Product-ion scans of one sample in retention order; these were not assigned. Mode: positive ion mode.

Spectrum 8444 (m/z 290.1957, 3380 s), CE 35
# medium
120.842 / 170.152 / 171.005 / 200.249 / 201.969 / 211.076 / 217.799 / 227.229 / 245.041 / 248.087 / 253.908 / 254.970
# large
272.212 / 273.077

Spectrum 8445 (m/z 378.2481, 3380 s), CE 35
# medium
131.059 / 296.254 / 361.349
# large
107.148 / 125.134 / 263.815 / 283.839 / 291.207 / 329.332 / 342.747 / 346.797

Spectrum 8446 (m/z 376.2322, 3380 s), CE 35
# medium
341.232 / 359.288
# large
129.168 / 195.041 / 261.017 / 325.357 / 330.687 / 344.675

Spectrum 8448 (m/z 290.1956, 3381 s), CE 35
# medium
111.123
# large
128.166 / 227.280 / 259.169 / 273.004

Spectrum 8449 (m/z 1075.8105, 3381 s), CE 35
# large
565.095

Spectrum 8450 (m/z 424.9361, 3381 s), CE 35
# large
260.035 / 267.357 / 301.522 / 348.058 / 409.324

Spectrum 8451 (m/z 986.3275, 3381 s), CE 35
# large
565.627

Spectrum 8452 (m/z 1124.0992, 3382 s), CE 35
# large
1122.718

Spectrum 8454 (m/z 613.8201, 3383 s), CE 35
# large
369.105 / 495.617

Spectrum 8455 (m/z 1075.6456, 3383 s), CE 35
# large
713.347

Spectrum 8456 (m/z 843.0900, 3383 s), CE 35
# large
576.048 / 800.812 / 825.064

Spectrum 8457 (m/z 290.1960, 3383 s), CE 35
# large
226.592 / 255.067 / 272.430 / 273.123

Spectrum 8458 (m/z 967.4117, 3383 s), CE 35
# medium
256.443
# large
445.981

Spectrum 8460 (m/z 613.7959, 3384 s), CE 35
# medium
223.076 / 444.985
# large
177.223 / 286.054 / 382.122 / 411.729 / 504.205 / 583.451

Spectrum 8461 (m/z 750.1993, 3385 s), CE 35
# large
309.296 / 396.437

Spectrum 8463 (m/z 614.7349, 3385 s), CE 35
# medium
474.050 / 514.627 / 571.265 / 590.278 / 600.625
# large
261.066 / 273.189 / 484.305 / 569.178 / 606.211

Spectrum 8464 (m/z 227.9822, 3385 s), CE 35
# small
85.110 / 137.003 / 164.989 / 168.110 / 170.845 / 175.220 / 182.192
# medium
209.007 / 210.153
# large
186.970

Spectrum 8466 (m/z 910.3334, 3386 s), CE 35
# large
872.472

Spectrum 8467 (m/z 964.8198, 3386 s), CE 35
# large
299.394

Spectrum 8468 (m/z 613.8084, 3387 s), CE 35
# large
257.267 / 383.873 / 415.175 / 455.350 / 553.775 / 567.808 / 578.015

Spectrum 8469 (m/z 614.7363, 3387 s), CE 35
# medium
360.361
# large
397.249 / 556.125 / 576.036

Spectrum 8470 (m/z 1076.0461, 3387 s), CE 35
# large
1062.476

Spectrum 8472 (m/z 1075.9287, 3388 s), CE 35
# large
368.723 / 838.360 / 925.552 / 1055.294

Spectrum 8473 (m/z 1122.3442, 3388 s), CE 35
# small
474.993 / 836.401
# medium
666.992 / 709.879 / 791.160 / 858.359 / 878.077 / 879.156 / 891.026
# large
890.263 / 970.045 / 990.063 / 991.062

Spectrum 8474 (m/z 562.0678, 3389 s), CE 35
# large
513.878 / 553.619

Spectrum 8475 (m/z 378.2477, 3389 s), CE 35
# medium
125.073 / 133.049 / 138.843 / 179.111 / 197.135 / 253.075 / 263.131 / 279.291 / 284.725 / 337.033
# large
141.147 / 195.234 / 212.967 / 214.981 / 243.046 / 288.921 / 311.302 / 315.263 / 342.918 / 347.117 / 360.358 / 361.224

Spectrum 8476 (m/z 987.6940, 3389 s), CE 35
# medium
743.577 / 922.765
# large
600.282 / 798.639 / 926.965

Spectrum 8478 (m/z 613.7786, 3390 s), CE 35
# medium
353.414 / 358.431 / 552.776 / 568.022 / 570.778 / 596.367
# large
415.199 / 539.026 / 554.412 / 595.281

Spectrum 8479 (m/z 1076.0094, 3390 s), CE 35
# large
619.276 / 855.966 / 993.400

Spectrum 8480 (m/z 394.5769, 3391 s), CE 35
# small
204.865 / 227.216 / 273.254 / 353.210
# medium
180.922 / 189.240 / 197.061 / 240.948 / 289.125 / 292.891 / 331.185 / 335.354 / 342.218 / 349.111 / 378.191
# large
377.061 / 383.936

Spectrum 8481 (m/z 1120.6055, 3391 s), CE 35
# large
306.035

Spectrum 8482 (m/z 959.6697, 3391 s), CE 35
# large
516.977 / 784.843 / 941.851 / 957.177

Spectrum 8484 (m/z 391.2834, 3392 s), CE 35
# medium
125.004 / 150.939 / 182.992 / 197.054 / 213.136 / 236.233 / 269.230 / 325.244 / 328.198 / 346.356 / 367.074
# large
149.063 / 149.957 / 167.012 / 261.226 / 262.147 / 278.967 / 280.166 / 343.341 / 357.210 / 374.146 / 375.161

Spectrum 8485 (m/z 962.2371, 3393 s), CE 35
# large
548.514 / 897.587 / 941.494

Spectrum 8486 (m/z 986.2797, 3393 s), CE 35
# medium
384.236 / 743.111 / 752.755 / 942.504 / 957.584 / 968.379 / 971.605 / 977.822
# large
406.460 / 730.026 / 787.394 / 860.278 / 899.662 / 941.700 / 966.706

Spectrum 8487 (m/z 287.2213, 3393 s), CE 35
# medium
187.004 / 188.913 / 245.984 / 270.097
# large
269.263

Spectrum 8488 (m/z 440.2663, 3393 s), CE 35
# medium
148.881
# large
334.726 / 375.810 / 421.675

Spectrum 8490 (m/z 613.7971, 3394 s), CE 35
# medium
453.013
# large
455.173 / 523.516 / 524.980 / 573.134 / 595.344

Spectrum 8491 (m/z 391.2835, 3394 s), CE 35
# medium
127.006 / 139.055 / 162.794 / 167.035 / 167.942 / 169.131 / 223.022 / 242.796 / 260.794 / 261.705 / 325.040 / 329.070 / 333.005 / 339.142 / 356.079 / 356.826 / 360.666 / 367.131 / 375.339
# large
149.008 / 149.931 / 279.141

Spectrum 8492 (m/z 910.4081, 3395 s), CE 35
# large
875.348

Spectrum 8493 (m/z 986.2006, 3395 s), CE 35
# medium
922.592
# large
651.023 / 825.655 / 866.938

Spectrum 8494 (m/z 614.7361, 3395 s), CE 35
# medium
583.799
# large
568.365 / 604.860 / 606.245

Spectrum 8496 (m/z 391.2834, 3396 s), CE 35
# medium
121.128 / 150.015 / 150.859 / 168.004 / 185.168 / 260.946 / 300.686 / 302.816 / 325.354 / 342.351 / 354.285 / 356.117 / 357.031 / 361.218 / 375.273
# large
148.992 / 166.999 / 267.081 / 279.013 / 279.939 / 343.302 / 374.074

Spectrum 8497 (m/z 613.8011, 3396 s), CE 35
# medium
357.197 / 414.018 / 557.700 / 570.123 / 594.959 / 597.174
# large
391.020 / 561.726 / 586.708 / 596.338 / 599.397 / 613.794

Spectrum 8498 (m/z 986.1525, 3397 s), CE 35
# large
278.175 / 396.911 / 685.766 / 898.787 / 967.607

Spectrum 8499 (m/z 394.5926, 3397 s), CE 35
# small
203.200 / 204.869
# medium
173.113 / 200.864 / 271.151 / 280.752 / 307.186 / 334.962 / 359.235 / 362.195 / 376.458
# large
194.996 / 377.258 / 385.438

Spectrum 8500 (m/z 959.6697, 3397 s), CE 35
# medium
587.166 / 923.183
# large
598.165 / 732.051 / 922.538 / 941.587

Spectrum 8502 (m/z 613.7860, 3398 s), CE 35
# large
415.157 / 446.734 / 484.192 / 535.201 / 595.151 / 597.050

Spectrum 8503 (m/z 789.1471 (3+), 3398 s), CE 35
# medium
1899.325 / 1921.396 / 1927.629 / 1940.972 / 1942.958 / 1948.838 / 1959.459 / 1963.991 / 1964.928 / 1968.725 / 1970.871 / 1972.962 / 1974.911 / 1975.769 / 1982.760 / 1991.150
# large
1960.404 / 1979.772 / 1987.517 / 1992.092 / 1993.112 / 1999.268

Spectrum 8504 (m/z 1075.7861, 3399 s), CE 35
# large
1052.678 / 1057.539

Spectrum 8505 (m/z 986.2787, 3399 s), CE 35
# medium
457.508 / 474.567 / 633.327 / 857.402 / 944.716
# large
428.281 / 456.113 / 635.541 / 682.682 / 856.032 / 922.235 / 940.036 / 967.553 / 969.220 / 970.092

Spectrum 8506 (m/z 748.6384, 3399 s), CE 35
# medium
340.040 / 413.424
# large
682.672 / 684.062 / 710.137 / 712.416 / 730.984

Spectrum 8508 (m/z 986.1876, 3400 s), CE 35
# medium
751.999
# large
589.009 / 625.393 / 633.515 / 719.768 / 839.940 / 956.681 / 967.399

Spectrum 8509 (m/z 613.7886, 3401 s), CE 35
# large
372.260

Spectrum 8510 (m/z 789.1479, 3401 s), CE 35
# medium
523.701 / 631.705
# large
772.151

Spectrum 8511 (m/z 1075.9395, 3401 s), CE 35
# medium
1040.969
# large
731.547 / 898.713 / 946.738 / 1020.422 / 1038.996 / 1052.563 / 1055.768 / 1059.271

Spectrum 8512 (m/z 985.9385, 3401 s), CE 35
# medium
626.687 / 880.685
# large
310.348 / 754.767 / 900.361 / 947.217 / 949.044 / 957.779 / 966.295 / 967.317

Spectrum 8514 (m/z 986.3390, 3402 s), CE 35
# medium
653.414 / 954.622
# large
548.357 / 764.350 / 791.997 / 808.756 / 825.900 / 851.580 / 892.910 / 949.904 / 957.978

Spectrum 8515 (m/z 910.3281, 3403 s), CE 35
# large
559.706 / 891.236 / 904.230

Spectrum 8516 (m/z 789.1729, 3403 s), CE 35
# large
771.368

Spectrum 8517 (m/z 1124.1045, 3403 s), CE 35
# large
1072.207

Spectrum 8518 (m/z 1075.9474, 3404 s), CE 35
# large
681.307 / 896.803 / 1039.431

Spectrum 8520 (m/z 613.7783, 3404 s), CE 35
# medium
297.092 / 446.885 / 583.280
# large
364.139 / 512.440 / 533.438 / 551.541 / 568.404 / 585.189 / 595.495 / 601.519

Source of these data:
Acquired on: LTQ-FT (Thermo Fisher Scientific)
This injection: blank injection
Dataset: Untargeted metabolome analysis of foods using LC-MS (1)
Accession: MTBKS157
